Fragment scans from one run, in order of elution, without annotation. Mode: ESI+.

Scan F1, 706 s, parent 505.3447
MZ	109.026	122.102	137.018	148.023	158.961	192.072	195.101	216.057	221.108	226.963	249.187	293.180	302.221	305.104	361.290	387.222	417.335	432.357	444.355	445.358	459.350	463.202	463.374	465.057	502.448	503.296	503.394	503.470
I(rel)	38	40	36	35	34	38	31	37	36	31	36	33	31	47	33	35	33	32	36	33	32	33	47	38	47	100	78	46

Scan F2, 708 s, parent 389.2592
MZ	137.060	153.011	165.058	188.987	191.072	192.135	203.105	215.126	219.107	226.938	235.134	235.164	237.114	252.749	253.125	277.139	288.146	296.321	305.235	319.207	323.188	329.167	331.194	331.245	333.213	373.961	387.192	387.221
I(rel)	74	53	50	71	42	64	63	43	79	46	51	72	45	50	51	42	58	59	53	45	53	46	100	47	47	64	53	49

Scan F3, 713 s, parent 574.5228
MZ	158.964	217.090	227.957	240.922	251.125	252.167	261.205	297.160	300.091	301.207	311.106	333.169	353.160	361.130	362.954	363.246	397.190	437.328	460.405	513.740	515.387	517.673	571.483	571.506	572.346	572.501	572.540	574.515
I(rel)	33	31	30	28	28	33	30	30	28	28	33	27	27	27	28	32	27	35	32	40	33	27	67	67	33	77	31	100

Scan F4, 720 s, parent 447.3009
MZ	123.049	158.956	165.053	178.983	188.984	189.118	190.990	211.088	244.995	247.138	261.109	265.105	333.155	344.139	345.195	363.185	386.359	389.311	392.234	393.281	399.230	405.191	427.302	445.239	445.271	445.316	445.360	445.768
I(rel)	35	23	31	28	28	22	25	35	28	23	22	22	23	31	22	28	27	26	28	22	24	24	28	57	23	76	100	24

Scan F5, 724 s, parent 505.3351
MZ	85.036	119.945	123.044	140.142	151.118	226.954	249.101	267.197	291.190	297.140	301.164	301.205	341.220	359.289	367.240	372.175	373.227	390.293	443.350	457.286	463.232	478.283	486.371	502.380	503.294	503.330	503.395	505.332
I(rel)	30	29	32	26	30	50	25	28	25	30	27	28	29	30	26	27	26	25	53	26	26	34	25	44	27	41	51	100

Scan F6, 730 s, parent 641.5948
MZ	165.091	234.122	237.055	242.923	243.950	249.182	267.073	274.952	280.285	301.174	325.153	335.146	359.251	367.167	371.067	371.187	394.752	457.191	472.240	507.409	583.504	638.453	638.594	639.422	639.515	639.531	639.569	639.653
I(rel)	43	45	39	48	44	42	54	41	41	39	50	39	47	39	39	41	54	40	40	42	40	47	68	66	100	54	95	46

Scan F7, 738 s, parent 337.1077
MZ	74.056	115.076	134.999	155.057	167.062	173.130	193.078	209.094	223.093	231.029	233.104	235.100	243.835	247.206	249.147	251.130	254.766	267.197	271.092	275.130	275.153	279.145	317.207	335.117	335.183	335.219
I(rel)	34	30	100	23	21	39	24	31	45	6	32	36	38	32	46	45	39	30	16	38	42	34	40	36	70	36

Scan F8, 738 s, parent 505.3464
MZ	122.122	158.966	193.087	235.130	247.203	253.128	253.961	276.130	277.109	277.174	283.092	301.200	303.892	335.201	343.210	347.225	363.299	372.167	419.325	443.403	448.184	480.011	486.432	502.396	503.295	503.352	503.399	503.454
I(rel)	50	46	48	43	44	70	61	42	41	42	47	49	44	43	44	47	50	80	78	42	52	42	44	50	43	100	93	84

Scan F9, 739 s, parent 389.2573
MZ	108.054	123.038	139.137	149.031	158.964	167.077	178.979	188.989	205.122	214.910	241.852	289.177	293.106	296.352	308.887	313.151	317.104	317.217	331.158	333.176	335.186	337.926	341.242	342.782	348.171	366.889	373.215	387.237
I(rel)	69	68	57	89	62	78	57	56	54	58	56	58	57	71	75	57	58	61	57	58	62	62	61	67	60	57	57	100

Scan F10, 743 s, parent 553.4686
MZ	87.043	129.986	135.007	137.064	194.086	226.034	226.949	252.126	268.311	270.977	275.094	276.167	276.931	293.174	349.229	352.895	357.256	362.920	391.280	406.950	411.197	490.356	518.361	550.635	550.688	550.834	551.397	551.626
I(rel)	38	30	37	31	32	32	70	36	34	37	31	30	30	32	35	42	40	32	34	40	42	30	49	100	55	32	58	48

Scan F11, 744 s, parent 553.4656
MZ	124.043	129.981	135.000	136.007	138.062	174.948	198.112	209.081	216.932	226.958	263.117	274.975	301.212	311.152	320.267	325.182	337.108	338.138	342.938	363.182	391.252	421.204	447.238	489.305	513.651	550.630	550.843	551.357
I(rel)	41	42	47	43	38	36	39	52	39	64	45	43	39	40	34	36	39	42	41	43	35	52	35	35	37	100	42	46

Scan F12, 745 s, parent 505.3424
MZ	181.089	192.990	209.079	211.097	235.122	237.105	263.169	266.161	267.126	277.179	277.209	303.041	313.137	315.379	371.162	371.244	415.326	418.316	443.337	445.252	457.283	470.299	503.276	503.335	503.395	503.458	503.491	503.548
I(rel)	26	26	28	29	27	33	26	28	33	26	33	28	28	29	29	35	29	33	27	28	38	28	67	76	100	28	31	29

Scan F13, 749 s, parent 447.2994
MZ	95.079	112.928	151.104	158.966	175.957	181.085	220.874	231.057	235.137	271.164	289.208	299.139	335.218	347.249	357.285	373.220	389.247	390.223	390.317	391.324	405.276	445.194	445.258	445.284	445.322	445.334	445.371	447.295
I(rel)	14	13	16	16	17	19	18	14	14	17	14	14	14	16	15	14	14	17	19	15	16	16	20	18	24	21	24	100

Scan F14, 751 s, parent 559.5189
MZ	66.032	125.921	175.948	207.129	216.924	217.043	221.146	247.113	261.102	277.139	303.144	327.107	331.208	348.991	353.048	353.168	375.250	408.251	430.386	437.195	471.394	489.374	525.333	526.852	556.429	557.432	557.498	559.517
I(rel)	22	28	26	30	47	21	26	23	22	26	21	24	25	22	26	23	36	31	27	26	36	27	24	30	35	27	57	100

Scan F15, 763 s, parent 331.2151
MZ	91.057	113.859	128.931	175.063	189.008	191.097	261.160	273.161	275.153	287.169	308.677	322.813
I(rel)	87	80	57	100	65	76	69	94	54	91	50	28

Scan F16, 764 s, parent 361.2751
MZ	90.973	106.077	127.109	158.964	179.088	218.196	219.847	226.957	226.990	274.161	275.097	303.189	304.846	335.146	344.201	358.358	359.232
I(rel)	66	35	50	100	45	14	51	31	31	43	23	25	15	33	32	47	21

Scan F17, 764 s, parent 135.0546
MZ	94.066	106.072	108.077	119.056	120.059	121.087	122.084
I(rel)	18	21	18	28	19	100	34

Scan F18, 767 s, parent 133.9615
MZ	96.053	106.065	107.071	119.061	120.078	121.087	131.061
I(rel)	23	29	23	24	54	100	19

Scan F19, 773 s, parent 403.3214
MZ	123.041	132.986	134.963	135.004	219.151	231.132	238.945	249.142	251.085	263.120	265.101	270.169	283.266	284.271	328.882	331.230	332.204	333.169	333.659	338.251	343.184	347.166	359.203	359.236	369.151	375.238	398.347	401.228
I(rel)	48	40	38	53	46	36	49	52	38	40	52	36	49	38	47	37	40	60	57	46	37	40	49	63	43	52	57	100

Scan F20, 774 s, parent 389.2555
MZ	95.903	123.077	149.022	158.958	175.079	188.991	195.061	197.069	221.856	225.824	231.056	231.852	233.107	235.127	255.131	256.944	261.175	265.894	276.940	321.196	325.160	331.200	333.150	378.984	387.201	387.233	387.243	389.253
I(rel)	16	22	25	20	18	16	22	16	17	19	16	16	16	17	21	18	17	25	18	17	23	19	18	19	35	22	34	100

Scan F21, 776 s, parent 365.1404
MZ	58.936	90.977	106.031	121.062	151.081	158.965	163.030	179.103	181.078	191.099	207.051	226.952	229.029	236.171	247.134	254.049	277.178	293.132	295.124	305.245	307.186	321.177	323.891	345.208	345.238	363.169	363.195	363.222
I(rel)	35	26	27	35	27	100	31	24	43	33	26	30	22	31	30	31	28	29	23	27	31	26	24	24	40	26	31	27

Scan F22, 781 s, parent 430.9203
MZ	96.021	107.086	123.039	155.917	158.964	159.972	201.050	226.951	250.141	270.810	275.120	279.152	282.183	293.126	311.281	311.306	317.136	325.117	331.172	361.160	369.197	371.282	372.217	373.288	375.211	385.171	429.160	429.303
I(rel)	12	10	13	10	100	15	14	46	12	13	13	11	10	13	19	13	11	11	13	12	12	12	11	13	15	11	11	15

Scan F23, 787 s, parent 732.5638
MZ	128.032	158.964	184.074	185.090	226.955	233.141	242.926	362.930	365.360	381.190	401.135	407.327	414.198	426.140	428.343	430.910	465.218	489.388	523.469	545.448	566.886	663.387	667.783	670.445	671.457	728.106	729.520	729.653
I(rel)	8	19	100	8	28	8	8	23	8	8	8	10	10	11	9	24	12	11	11	13	13	8	9	15	8	8	16	8

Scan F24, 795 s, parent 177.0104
MZ	98.974	100.957	108.083	112.990	117.047	128.959	129.963	130.940	131.015	132.991	133.965	141.973	149.021	156.887	159.144	169.924	175.121
I(rel)	100	33	22	33	38	34	47	39	30	41	31	18	26	28	22	17	39

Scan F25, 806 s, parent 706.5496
MZ	113.135	127.002	149.128	177.026	182.978	183.934	184.004	184.074	185.072	220.077	226.996	337.060	362.935	503.285	531.848	538.006	544.807	558.834	562.825	591.825	594.653	608.788	611.789	611.981	612.837	645.023	647.338	659.026
I(rel)	18	15	15	23	13	12	19	100	30	15	20	14	12	13	13	14	15	16	13	12	19	12	15	15	14	17	16	13

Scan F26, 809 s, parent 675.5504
MZ	87.921	124.995	127.080	134.995	145.827	149.014	184.072	185.082	216.095	220.083	243.131	257.133	330.254	368.876	425.118	461.205	463.210	466.881	468.872	478.770	490.510	499.788	518.791	548.801	551.795	553.216	574.786	604.903
I(rel)	38	39	41	40	39	37	100	35	32	38	28	27	25	31	50	44	20	26	39	43	50	28	24	66	34	32	31	33

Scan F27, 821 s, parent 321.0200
MZ	98.976	99.918	120.080	129.101	135.023	136.920	149.017	160.981	162.024	171.055	171.996	177.023	179.002	179.026	181.062	186.016	219.941	223.050	227.105	228.972	229.967	246.983	247.184	248.992	264.990	282.999	287.172	319.164
I(rel)	18	21	19	16	18	17	35	22	17	38	20	18	20	34	18	19	16	27	23	100	19	47	18	17	18	18	18	19

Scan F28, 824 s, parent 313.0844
MZ	69.033	100.994	115.027	118.006	119.008	131.001	132.998	135.002	135.984	143.026	144.898	149.014	149.056	150.015	175.025	178.955	187.025	200.982	203.022	223.102	225.072	228.983	230.908	234.960	236.954	239.049	242.945	252.897
I(rel)	17	25	23	17	16	100	25	20	31	18	23	22	38	18	21	15	26	19	16	17	15	17	18	18	21	15	22	18

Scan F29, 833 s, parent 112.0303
MZ	63.437	67.685	98.974	103.269
I(rel)	52	59	75	100

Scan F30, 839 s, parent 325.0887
MZ	77.097	103.128	112.991	130.998	137.022	140.960	142.938	155.013	156.950	157.013	158.931	161.036	163.974	171.061	172.983	173.038	177.021	178.971	179.000	187.026	191.049	196.988	207.054	209.059	221.954	232.968	234.016	323.195
I(rel)	38	41	38	78	47	42	41	37	58	54	44	39	42	42	39	54	35	36	40	43	42	45	42	100	39	41	36	44

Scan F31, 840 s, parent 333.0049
MZ	91.057	104.996	112.030	113.963	115.959	117.936	129.843	131.001	135.021	146.982	147.984	149.063	156.960	157.022	158.939	164.983	177.992	178.934	178.957	178.996	190.002	207.023	209.074	211.947	213.028	215.929	225.989	227.963
I(rel)	44	31	57	44	56	32	49	86	34	32	52	48	47	38	29	49	100	40	35	81	36	36	31	34	37	42	36	54

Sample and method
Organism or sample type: Homo sapiens
Mass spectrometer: maXis
Preparation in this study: UPLC separation with high-resolution qTOF MS on a Bruker maXis.
Sample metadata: clinical group: cystic fibrosis; method: UPLC, Bruker maXis; material: sputum
Study: UPLC May 2014 CF Sputum
Keywords: Cystic Fibrosis
Repository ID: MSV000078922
